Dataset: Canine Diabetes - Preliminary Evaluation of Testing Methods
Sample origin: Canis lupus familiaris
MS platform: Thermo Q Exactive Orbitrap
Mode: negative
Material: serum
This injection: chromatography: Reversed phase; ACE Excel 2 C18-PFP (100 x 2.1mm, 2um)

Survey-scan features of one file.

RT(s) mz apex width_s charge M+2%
389 360.066 1.2e5 2 - -
389 275.065 5.1e5 2 1 2
389 236.056 1.4e5 3 - -
389 337.035 1.4e5 3 1 -
389 209.093 1.4e5 3 1 -
389 336.068 1.2e5 2 - -
389 89.010 1.0e5 9 - -
389 343.053 8.1e4 3 - -
390 92.007 1.9e5 3 - -
390 144.045 1.2e5 4 - -
390 144.030 1.1e5 69 - -
390 153.031 1.1e5 68 - -
390 173.045 2.9e5 3 1 -
391 249.007 1.6e5 3 - -
391 156.067 9.1e4 16 - -
392 92.007 1.9e5 4 - -
393 92.025 2.2e5 4 1 -
394 283.068 1.1e5 2 - -
394 92.007 1.7e5 1 - -
395 303.083 1.4e5 2 1 -
395 293.054 1.3e5 2 - -
396 92.025 2.1e5 4 - -
397 301.056 7.7e4 2 - -
397 188.093 2.3e5 3 1 -
397 92.007 1.8e5 4 - -
398 286.091 5.6e5 2 - -
398 308.099 5.4e5 2 1 -
398 254.080 3.5e5 2 1 31
398 330.081 1.6e5 2 1 -
398 276.062 1.4e5 2 - -
398 348.061 1.3e5 2 1 -
398 169.098 1.6e5 3 - -
398 142.087 1.2e5 3 - -
398 437.214 8.2e4 1 - -
398 287.090 7.8e4 2 - -
399 92.007 1.7e5 1 - -
400 219.077 2.0e5 2 1 -
400 117.056 8.3e4 3 - -
401 149.028 9.9e4 3 - -
401 281.089 8.8e4 2 - -
402 250.969 1.8e5 3 1 10
402 158.082 9.6e4 3 - -
403 127.015 1.5e5 251 - -
403 296.100 8.1e4 2 - -
404 92.025 2.0e5 6 - -
404 129.031 1.2e5 84 - -
404 86.024 8.1e4 81 - -
404 327.095 2.9e5 2 1 -
404 317.065 1.2e5 2 - -
404 225.088 4.1e5 3 1 -
404 130.087 2.1e5 2 - -
404 365.135 1.1e5 2 1 -
404 186.041 8.8e4 2 - -
404 248.990 1.1e5 2 - -
405 98.024 2.4e5 97 - -
405 99.020 1.6e5 80 - -
405 322.087 1.2e5 2 1 -
405 343.089 8.9e4 2 - -
405 143.071 1.9e5 2 - -
405 315.083 1.0e5 2 1 -
405 126.020 8.6e4 77 - -
406 92.025 2.2e5 6 - -
406 96.009 1.2e5 88 - -
407 92.007 1.9e5 8 - -
407 265.083 9.7e4 2 1 -
408 261.985 2.5e5 2 1 9
408 89.024 2.4e5 14 - -
408 234.974 7.5e4 2 - -
408 92.007 2.0e5 5 - -
408 217.989 1.1e5 4 - -
408 93.007 9.4e4 209 - -
408 305.088 9.1e4 2 - -
408 330.974 8.2e4 3 - -
408 143.046 8.0e4 76 - -
408 235.072 2.1e5 2 1 -
408 187.109 8.9e4 2 - -
409 284.089 1.8e5 2 1 -
409 286.984 1.8e5 3 1 -
409 330.094 1.5e5 2 1 -
409 250.969 5.0e5 2 1 9
410 229.156 1.3e5 2 1 -
410 227.104 7.8e4 2 - -
410 245.114 1.5e5 2 1 -
410 157.051 2.3e5 3 1 -
410 248.023 7.7e4 2 - -
411 290.034 1.8e5 2 1 -
411 178.977 9.5e4 82 - -
412 92.025 2.0e5 3 - -
412 288.018 2.4e5 4 1 -
412 230.997 1.7e5 3 1 -
412 131.071 1.9e5 7 - -
413 197.043 2.2e5 5 - -
413 219.077 1.8e5 2 1 -
413 470.152 1.2e5 1 1 -
413 233.012 3.7e5 2 1 5
413 182.046 1.1e5 2 - -
413 317.050 1.0e5 2 - -
413 448.144 9.2e4 2 1 -
413 89.024 2.2e5 7 - -
413 92.007 1.9e5 8 - -
414 206.046 7.4e4 2 - -
414 111.020 2.0e5 94 - -
414 243.992 1.2e5 3 - -
415 123.020 1.3e5 94 - -
415 203.002 3.8e5 4 1 5
415 127.040 1.2e5 3 - -
416 218.049 9.6e4 2 1 -
416 92.025 2.1e5 2 - -
416 242.043 8.0e4 5 - -
417 121.030 2.3e5 3 - -
417 249.038 9.1e4 2 - -
417 176.039 4.1e5 3 1 6
417 174.056 4.1e5 2 - -
418 309.109 1.7e5 2 1 -
419 308.117 9.3e4 2 - -
420 226.070 1.3e5 3 - -
420 279.098 8.4e4 2 - -
421 92.007 1.9e5 1 - -
421 92.025 1.9e5 6 1 -
421 189.990 2.8e5 7 - -
422 131.071 1.2e5 3 - -
422 310.116 2.5e5 2 1 -
422 190.982 2.1e5 7 1 -
422 92.007 1.9e5 2 - -
423 167.033 1.1e5 2 - -
424 92.025 1.7e5 3 - -
424 107.025 1.5e5 83 - -
424 108.020 1.1e5 91 - -
425 276.049 3.0e5 2 1 -
425 244.038 7.8e4 2 1 42
425 266.020 9.1e4 2 - -
425 275.088 1.4e5 2 - -
426 116.072 7.4e4 2 - -
426 92.007 2.1e5 4 - -
426 226.070 1.3e5 2 - -
427 238.018 5.5e5 2 1 4
427 110.036 8.3e4 110 - -
427 227.104 1.7e5 3 1 -
427 162.023 7.9e4 3 1 -
427 259.076 7.7e4 2 - -
427 89.024 2.4e5 179 - -
427 233.012 2.2e5 3 1 -
427 92.025 2.0e5 4 - -
428 229.976 1.7e5 3 1 -
428 245.114 3.0e5 2 1 -
428 232.976 1.9e5 4 1 -
428 359.098 7.9e4 2 1 -
428 284.035 1.7e5 2 1 -
428 176.075 1.0e5 2 1 -
429 165.023 2.0e5 4 - -
430 259.130 2.0e5 2 1 -
430 308.117 1.1e5 2 - -
430 357.082 7.8e4 2 - -
431 253.119 3.1e5 2 1 -
431 254.013 2.1e5 2 1 -
431 92.025 1.8e5 7 - -
431 234.080 4.6e5 2 1 5
432 279.102 1.8e5 2 1 -
432 233.012 3.1e5 3 1 4
432 283.039 8.2e4 2 - -
433 245.114 1.5e5 2 1 -
433 278.070 9.1e4 2 1 -
434 219.087 2.1e5 2 1 -
434 141.056 1.7e5 2 - -
434 274.976 9.1e4 2 - -
434 346.975 8.5e4 2 - -
435 285.005 3.3e5 2 1 6
435 261.007 2.0e5 3 1 -
435 92.007 2.1e5 13 - -
435 248.096 1.9e5 2 1 -
436 114.936 7.7e4 14 - -
436 123.902 2.2e5 16 - -
436 125.900 1.5e5 15 - -
436 324.072 1.1e5 2 1 -
436 232.976 9.2e4 4 - -
437 136.863 4.1e5 13 - -
437 232.915 8.7e4 67 - -
437 230.997 3.1e5 3 1 4
439 92.025 1.7e5 4 - -
439 143.035 1.4e5 2 - -
439 187.061 1.3e5 2 - -
439 143.071 1.1e5 2 - -
439 99.045 2.5e5 2 1 -
439 258.146 9.3e4 2 - -
439 209.049 7.4e4 2 - -
440 327.029 2.0e5 5 1 -
440 238.018 2.5e5 2 - -
440 281.112 1.6e5 2 1 -
441 128.035 8.3e4 7 - -
441 216.981 5.2e5 3 1 3
441 92.007 2.1e5 2 - -
442 92.025 1.5e5 2 1 5
442 164.957 1.2e5 89 - -
442 284.969 9.9e4 5 - -
443 92.007 2.1e5 1 - -
443 93.034 2.0e5 5 1 -
443 125.024 1.2e5 2 - -
443 240.979 3.4e5 5 1 5
443 230.949 8.9e4 5 - -
443 164.072 8.9e4 2 - -
